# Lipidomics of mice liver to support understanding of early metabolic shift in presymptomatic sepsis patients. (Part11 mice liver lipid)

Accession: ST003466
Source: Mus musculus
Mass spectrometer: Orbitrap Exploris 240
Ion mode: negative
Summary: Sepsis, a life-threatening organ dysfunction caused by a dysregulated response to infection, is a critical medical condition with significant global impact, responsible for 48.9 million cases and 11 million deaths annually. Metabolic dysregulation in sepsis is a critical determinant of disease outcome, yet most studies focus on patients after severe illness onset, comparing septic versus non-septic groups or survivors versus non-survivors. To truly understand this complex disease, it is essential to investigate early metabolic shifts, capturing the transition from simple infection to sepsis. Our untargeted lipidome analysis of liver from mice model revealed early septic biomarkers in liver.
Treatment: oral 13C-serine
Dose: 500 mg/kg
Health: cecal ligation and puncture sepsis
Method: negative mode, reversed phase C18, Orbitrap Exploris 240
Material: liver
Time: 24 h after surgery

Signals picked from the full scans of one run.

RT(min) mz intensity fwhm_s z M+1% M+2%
1.91 299.002 4.2e5 31 1 9 -
1.91 698.320 4.1e5 5 1 33 8
1.91 228.960 2.1e5 31 - - -
1.91 558.333 1.6e5 5 1 35 39
1.91 704.336 1.5e5 4 1 35 -
1.92 221.025 4.9e5 31 1 7 -
1.97 299.026 1.0e6 4 1 21 -
1.97 663.995 1.0e6 8 1 49 22
1.97 667.116 5.3e5 7 - - -
1.97 697.974 3.7e5 5 - - -
1.97 731.039 2.3e5 6 - - -
1.97 699.971 2.2e5 6 - - -
1.98 664.059 9.2e5 5 1 65 50
1.98 695.109 7.6e5 6 1 68 48
1.98 371.065 6.7e5 4 1 33 -
1.98 507.121 3.5e5 3 - - -
1.98 668.033 2.6e5 6 - - -
1.98 619.058 2.1e5 5 - - -
1.98 521.083 1.9e5 4 - - -
1.98 378.858 1.8e5 8 - - -
1.98 227.492 1.5e5 6 - - -
1.98 684.006 1.4e5 9 - - -
1.99 610.267 1.1e6 5 - - -
1.99 625.105 9.7e5 5 1 43 29
1.99 201.071 9.1e5 3 - - -
1.99 575.106 8.8e5 5 1 19 -
1.99 623.108 7.9e5 5 1 42 -
1.99 203.074 6.4e5 4 - - -
1.99 719.091 6.0e5 8 1 56 32
1.99 299.044 4.8e5 4 - - -
1.99 635.059 4.8e5 4 1 40 -
1.99 285.065 4.5e5 4 - - -
1.99 668.117 4.0e5 6 1 46 -
1.99 560.135 2.9e5 3 - - -
1.99 665.155 2.7e5 5 - - -
1.99 746.240 2.6e5 3 - - -
1.99 227.496 2.5e5 5 - - -
1.99 658.003 2.5e5 5 - - -
1.99 681.024 2.5e5 4 - - -
1.99 596.278 2.5e5 4 - - -
1.99 625.031 2.1e5 3 - - -
1.99 697.018 1.9e5 5 - - -
1.99 693.033 1.5e5 7 - - -
1.99 678.025 1.5e5 3 - - -
2.00 548.297 1.1e6 4 1 25 -
2.00 607.137 1.0e6 4 1 62 44
2.00 674.024 7.5e5 7 1 44 42
2.00 298.047 6.0e5 4 - - -
2.00 678.254 5.2e5 4 - - -
2.00 359.084 4.0e5 3 - - -
2.00 431.033 3.7e5 4 - - -
2.00 730.039 3.6e5 5 - - -
2.00 1040.409 3.2e5 3 - - -
2.00 578.277 3.1e5 3 - - -
2.00 679.025 2.9e5 3 - - -
2.00 743.134 2.6e5 6 - - -
2.00 617.116 2.4e5 5 - - -
2.00 447.064 2.1e5 6 - - -
2.00 696.018 1.7e5 5 - - -
2.00 732.039 1.5e5 5 - - -
2.00 666.119 1.4e5 6 - - -
2.02 720.010 6.2e5 7 1 66 81
2.02 649.088 3.5e5 5 - - -
2.02 693.135 3.2e5 5 - - -
2.02 651.032 3.0e5 8 - - -
2.02 615.119 2.9e5 5 - - -
2.02 616.284 2.9e5 5 - - -
2.02 694.112 2.8e5 5 - - -
2.02 616.119 2.3e5 5 - - -
2.02 695.020 1.7e5 5 - - -
2.03 933.337 8.3e5 3 1 87 61
2.03 523.062 5.7e5 3 1 34 -
2.03 283.243 2.1e5 3 - - -
2.04 889.369 4.3e5 3 1 87 -
2.06 683.005 2.4e5 5 - - -
2.06 685.003 1.4e5 5 - - -
2.06 695.976 1.4e5 5 1 67 -
2.07 638.053 2.3e5 5 1 62 23
2.07 683.077 2.2e5 3 1 69 -
2.08 341.049 3.0e5 6 - - -
2.08 506.325 2.2e5 4 - - -
2.08 664.084 1.4e5 5 1 60 48
2.09 221.842 1.7e5 5 - - -
2.10 577.085 9.0e5 3 1 46 29
2.10 219.845 2.3e5 5 - - -
2.10 711.071 1.9e5 4 1 52 -
2.11 210.950 9.8e5 7 - - -
2.11 299.002 2.7e5 7 - - -
2.11 228.960 1.4e5 7 - - -
2.12 493.242 5.5e5 16 1 24 -
2.12 494.105 1.9e5 3 - - -
2.12 497.092 1.9e5 3 1 45 57
2.12 346.018 1.8e5 15 - - -
2.14 671.099 1.7e5 3 - - -
2.14 523.060 1.7e5 5 1 43 30
2.14 489.245 1.6e5 3 - - -
2.15 299.026 8.9e5 7 - - -
2.15 495.221 6.0e5 6 1 25 6
2.15 570.847 3.0e5 18 - - -
2.15 803.397 2.5e5 4 1 55 75
2.15 731.508 2.2e5 5 - - -
2.15 297.047 2.1e5 5 - - -
2.15 801.400 2.1e5 5 1 57 -
2.15 429.266 1.9e5 5 1 23 -
2.16 417.244 9.2e5 4 1 22 4
2.16 666.536 8.6e5 3 - - -
2.16 311.169 4.3e5 5 1 25 -
2.16 421.226 4.2e5 4 1 26 -
2.16 325.184 4.1e5 5 - - -
2.16 513.226 3.3e5 5 1 22 -
2.16 429.195 3.2e5 3 1 28 -
2.16 447.064 2.9e5 5 1 45 27
2.16 225.025 2.7e5 4 - - -
2.16 297.153 2.4e5 5 1 18 -
2.16 248.900 2.3e5 8 - - -
2.16 339.200 2.3e5 5 1 26 -
2.16 277.184 2.0e5 4 - - -
2.16 683.504 1.9e5 3 1 47 -
2.16 575.196 1.9e5 5 - - -
2.16 291.200 1.8e5 3 - - -
2.16 300.026 1.6e5 9 - - -
2.16 310.870 1.4e5 14 - - -
2.16 643.184 1.4e5 4 - - -
2.16 752.510 1.4e5 3 - - -
2.16 672.137 1.2e5 3 - - -
2.17 464.163 4.3e5 6 1 25 35
2.17 224.027 2.9e5 5 - - -
2.17 474.192 2.6e5 5 1 23 -
2.17 373.045 2.5e5 5 1 33 21
2.17 431.032 1.6e5 6 1 29 21
2.17 604.150 1.5e5 4 - - -
2.17 265.148 1.4e5 5 - - -
2.17 412.192 1.4e5 5 - - -
2.18 221.025 4.0e5 16 - - -
2.19 517.240 1.6e5 7 1 39 -
2.19 477.141 1.4e5 4 - - -
2.19 458.128 1.4e5 7 - - -
2.20 303.233 1.0e6 3 1 16 -
2.20 490.111 5.1e5 4 1 26 90
2.20 433.190 1.4e5 3 - - -
2.21 584.078 4.6e5 3 1 48 38
2.21 465.207 2.8e5 3 1 27 -
2.21 515.190 2.5e5 4 1 37 -
2.21 432.161 2.4e5 3 1 29 -
2.21 680.057 1.7e5 4 1 61 -
2.21 437.212 1.4e5 3 - - -
2.21 464.075 1.4e5 4 - - -
2.21 403.158 1.2e5 3 - - -
2.22 655.061 4.2e5 3 1 46 33
2.22 655.976 4.2e5 3 1 41 54
2.22 666.005 1.8e5 3 1 45 30
2.22 466.071 1.3e5 3 - - -
2.22 609.057 1.3e5 3 - - -
2.23 623.090 4.9e5 3 1 48 31
2.23 591.118 4.5e5 4 1 43 26
2.23 670.029 2.3e5 6 1 57 60
2.23 647.944 2.2e5 4 1 46 34
2.23 711.072 2.0e5 5 1 44 -
2.23 645.947 1.8e5 3 1 64 -
2.24 785.092 4.5e5 3 1 61 -
2.24 660.001 1.5e5 6 1 60 94
2.26 256.955 8.5e5 9 - - -
2.26 707.076 3.3e5 4 1 59 85
2.26 734.095 2.8e5 4 1 64 45
2.26 299.002 2.8e5 7 - - -
2.26 805.993 2.7e5 3 1 75 79
2.26 313.238 1.3e5 5 - - -
2.27 683.058 6.7e5 3 1 58 39
2.27 341.049 3.0e5 6 1 13 -
2.27 219.845 2.8e5 7 - - -
2.27 221.842 1.7e5 6 - - -
2.27 228.960 1.6e5 7 - - -
2.27 681.096 1.5e5 4 1 48 41
2.27 797.961 1.4e5 3 1 53 38
2.27 759.073 1.4e5 3 1 43 -
2.28 653.080 1.0e6 4 1 50 32
2.28 448.064 2.2e5 4 - - -
2.28 674.003 1.3e5 3 1 43 -
2.28 449.061 1.3e5 3 - - -
2.28 204.974 1.3e5 5 - - -
2.31 447.064 5.5e5 7 - - -
2.32 645.072 6.1e5 3 - - -
2.32 590.062 5.6e5 2 - - -
2.32 608.986 4.5e5 3 - - -
2.33 627.068 1.0e6 5 1 54 80
2.33 947.197 1.0e6 3 - - -
2.33 544.038 9.4e5 5 - - -
2.33 591.137 8.0e5 5 - - -
2.33 203.074 7.9e5 5 - - -
2.33 545.038 6.3e5 3 - - -
2.33 551.011 5.2e5 3 - - -
2.33 508.876 4.8e5 5 - - -
2.33 551.147 3.9e5 6 - - -
2.34 201.071 1.0e6 5 - - -
2.34 371.065 5.7e5 4 - - -
2.34 390.077 5.6e5 7 - - -
2.34 227.494 5.3e5 4 - - -
2.35 532.121 4.9e5 3 - - -
2.37 606.038 1.0e6 6 1 40 33
2.37 440.074 3.4e5 4 - - -
2.38 442.071 4.3e5 3 - - -
2.39 567.087 6.4e5 3 - - -
2.39 391.073 6.0e5 6 - - -
2.40 785.092 7.5e5 3 1 65 -
2.40 373.045 6.1e5 4 1 33 -
2.40 707.076 6.1e5 3 - - -
2.40 709.073 5.8e5 3 1 35 41
2.40 445.084 5.3e5 4 1 37 -
2.40 708.077 4.5e5 3 - - -
2.40 857.324 2.9e5 3 - - -
2.40 734.095 2.1e5 3 - - -
2.41 595.095 9.3e5 3 1 40 34
2.41 642.015 4.6e5 3 1 40 60
2.41 571.111 2.8e5 3 - - -
2.41 885.338 1.6e5 3 - - -
2.42 787.065 8.0e5 3 1 74 53
2.42 631.986 5.0e5 4 1 43 79
2.42 670.028 4.7e5 4 1 63 81
2.42 680.057 2.6e5 3 - - -
2.42 637.142 2.0e5 3 - - -
2.42 635.981 1.3e5 3 - - -
2.43 659.999 3.4e5 5 1 48 99
2.43 494.325 2.1e5 3 - - -
2.50 341.049 3.3e5 28 - - -
2.50 547.092 3.1e5 4 1 37 -
2.51 419.180 1.9e5 4 1 26 -
2.54 711.071 2.3e5 8 1 64 38
2.59 607.059 9.9e5 4 1 43 25
2.59 579.062 1.3e5 4 1 39 41
2.61 547.092 2.2e5 6 1 39 32
2.63 205.840 1.5e5 27 - - -
2.64 670.028 2.1e5 5 1 49 54
2.66 671.099 1.8e5 4 1 61 49
2.68 465.304 1.8e5 5 1 32 -
2.74 204.974 1.6e5 27 - - -
2.77 547.092 1.3e5 4 - - -
2.78 670.028 2.8e5 5 1 46 63
2.78 207.837 1.5e5 26 - - -
2.79 419.180 2.1e5 4 1 30 -
2.79 680.057 1.3e5 4 1 52 37
2.80 256.955 1.1e6 27 - - -
2.80 493.242 4.6e5 27 1 32 7
2.80 299.002 3.5e5 28 1 10 6
2.80 445.085 1.8e5 4 1 38 29
2.80 228.960 1.7e5 29 - - -
2.80 373.045 1.2e5 4 1 31 -
2.81 346.018 1.6e5 29 1 14 -
2.81 254.957 1.3e5 27 - - -
2.82 219.845 3.6e5 27 - - -
2.82 221.025 3.3e5 30 - - -
2.82 221.842 2.5e5 26 - - -
2.82 252.997 1.3e5 26 - - -
2.84 711.070 1.4e5 3 1 54 46
2.87 759.022 3.0e5 4 - - -
2.88 757.026 3.9e5 8 - - -
2.88 743.132 1.8e5 2 - - -
2.89 747.045 7.6e5 9 1 71 -
2.89 570.846 3.5e5 10 - - -
2.89 795.030 3.2e5 7 - - -
2.89 796.027 3.0e5 9 - - -
2.89 638.834 2.7e5 8 - - -
2.89 771.128 2.7e5 7 - - -
2.90 1308.203 9.9e5 7 1 98 -
2.90 739.081 8.3e5 5 1 47 -
2.90 738.080 7.9e5 5 - - -
2.90 203.074 6.8e5 5 - - -
2.90 795.107 4.6e5 7 - - -
2.90 769.995 3.8e5 7 1 76 -
2.91 793.110 8.7e5 8 - - -
2.91 699.124 7.2e5 8 1 65 37
2.91 698.128 4.1e5 8 - - -
2.91 689.137 4.0e5 7 1 57 76
2.91 359.083 3.2e5 5 - - -
2.91 285.065 3.1e5 3 - - -
2.91 701.048 2.8e5 5 - - -
2.91 732.021 2.4e5 7 - - -
2.91 692.075 2.3e5 5 - - -
2.92 201.071 8.7e5 5 - - -
2.92 225.025 8.7e5 5 - - -
2.92 317.072 7.1e5 4 - - -
2.92 769.129 5.4e5 8 - - -
2.92 433.102 4.9e5 5 - - -
2.92 680.158 4.6e5 5 - - -
2.92 672.149 4.6e5 6 1 56 -
2.92 771.992 4.4e5 8 - - -
2.92 315.057 3.2e5 5 - - -
2.92 227.494 3.2e5 5 - - -
2.92 739.174 3.1e5 6 - - -
2.92 767.153 2.5e5 8 - - -
2.93 777.104 8.9e5 8 1 40 -
2.93 709.078 5.0e5 5 - - -
2.93 710.079 4.5e5 7 - - -
2.93 770.130 4.3e5 8 - - -
2.94 794.109 4.3e5 6 - - -
2.94 741.135 4.1e5 8 - - -
2.94 655.067 3.5e5 5 - - -
2.94 742.135 3.3e5 7 - - -
2.94 749.044 2.6e5 8 - - -
2.95 745.117 7.9e5 7 1 49 41
2.95 697.127 7.2e5 8 - - -
2.95 794.030 4.5e5 8 - - -
2.95 773.991 2.4e5 3 - - -
2.96 772.993 2.2e5 3 - - -
2.96 759.021 2.2e5 3 - - -
2.96 861.089 1.9e5 3 - - -
2.96 797.029 1.6e5 3 - - -
2.98 991.419 3.1e5 3 1 83 49
2.99 711.069 5.8e5 9 1 66 35
3.00 935.357 3.9e5 5 1 80 67
3.01 473.270 4.5e5 3 1 20 -
3.01 482.166 4.0e5 4 1 28 68
3.01 631.078 3.6e5 4 1 49 77
3.01 709.094 1.9e5 3 - - -
3.01 492.194 1.6e5 3 - - -
3.01 445.275 1.4e5 4 - - -
3.01 954.281 1.3e5 5 1 70 91
3.02 505.051 3.3e5 4 1 50 36
3.02 467.189 3.3e5 5 1 26 -
3.02 294.885 1.8e5 12 - - -
3.02 378.857 1.5e5 7 - - -
3.02 791.123 1.4e5 3 - - -
3.02 594.395 1.2e5 3 - - -
3.03 355.158 5.4e5 3 1 32 -
3.03 641.107 5.0e5 4 1 62 37
3.03 384.161 4.0e5 5 1 30 -
3.03 416.074 3.7e5 5 1 18 93
3.03 374.132 3.0e5 5 1 28 27
3.03 373.045 3.0e5 5 - - -
3.03 431.032 1.7e5 3 - - -
3.03 299.027 1.6e5 5 - - -
3.03 417.207 1.4e5 4 1 33 -
3.03 476.086 1.3e5 3 - - -
3.03 644.105 1.3e5 3 - - -
3.07 341.049 2.5e5 4 - - -
3.07 785.089 1.8e5 3 1 62 53
3.08 210.950 8.3e5 9 - - -
3.08 256.955 8.2e5 9 - - -
3.08 651.102 5.4e5 3 1 49 38
3.08 299.002 2.9e5 5 - - -
3.08 219.845 2.7e5 5 - - -
3.08 221.842 1.6e5 6 - - -
3.10 346.018 1.9e5 5 - - -
3.10 573.109 1.6e5 3 - - -
3.11 518.142 6.0e5 3 1 21 92
3.11 224.027 2.5e5 5 - - -
3.11 486.160 1.3e5 6 - - -
3.11 517.277 1.3e5 3 - - -
3.12 745.118 1.1e6 4 1 70 60
3.12 297.047 7.9e5 5 - - -
3.12 655.068 7.4e5 3 1 54 40
3.12 225.025 1.9e5 5 - - -
3.12 241.057 1.6e5 6 - - -
3.12 462.117 1.4e5 7 - - -
3.12 298.047 1.4e5 6 - - -
3.12 299.044 1.3e5 5 - - -
3.12 759.539 1.2e5 6 1 52 -
3.13 505.051 2.3e5 6 1 43 32
3.13 457.297 2.0e5 5 - - -
3.13 717.104 1.7e5 5 1 58 51
3.13 671.215 1.5e5 5 - - -
3.13 403.306 1.5e5 4 1 27 -
3.13 772.454 1.4e5 3 - - -
3.13 248.960 1.3e5 8 - - -
3.14 457.226 7.8e5 3 1 26 8
3.14 325.184 7.4e5 5 1 24 5
3.14 421.226 7.3e5 4 1 21 -
3.14 311.169 7.2e5 5 1 22 -
3.14 381.174 6.9e5 3 1 26 -
3.14 393.277 6.6e5 3 1 21 28
3.14 445.275 5.4e5 5 1 29 -
3.14 502.223 4.9e5 4 1 22 -
3.14 808.573 4.7e5 3 1 57 18
3.14 541.257 4.7e5 5 1 27 -
3.14 339.200 4.2e5 4 1 20 -
3.14 297.153 3.1e5 5 1 19 -
3.14 570.211 2.9e5 5 1 23 -
3.14 248.900 2.9e5 7 - - -
3.14 791.582 2.4e5 3 - - -
3.14 739.567 2.4e5 4 1 46 -
3.14 603.228 2.3e5 5 1 40 -
3.14 281.249 2.2e5 3 1 16 -
3.14 291.200 2.1e5 4 - - -
3.14 265.148 2.1e5 4 - - -
3.14 632.181 1.7e5 4 - - -
3.14 677.139 1.7e5 4 - - -
3.14 857.462 1.6e5 4 1 71 -
3.14 293.179 1.6e5 4 - - -
3.14 700.169 1.5e5 4 - - -
3.14 343.994 1.5e5 7 - - -
3.14 807.575 1.4e5 3 - - -
3.14 305.216 1.4e5 4 - - -
3.14 316.887 1.4e5 5 - - -
3.14 235.926 1.4e5 8 - - -
3.14 446.845 1.3e5 5 - - -
3.14 609.151 1.3e5 4 - - -
3.14 709.520 1.3e5 3 1 43 -
3.15 523.252 4.4e5 5 1 26 -
3.15 492.195 3.5e5 6 - - -
3.15 277.184 3.0e5 5 - - -
3.15 859.459 2.3e5 4 1 42 71
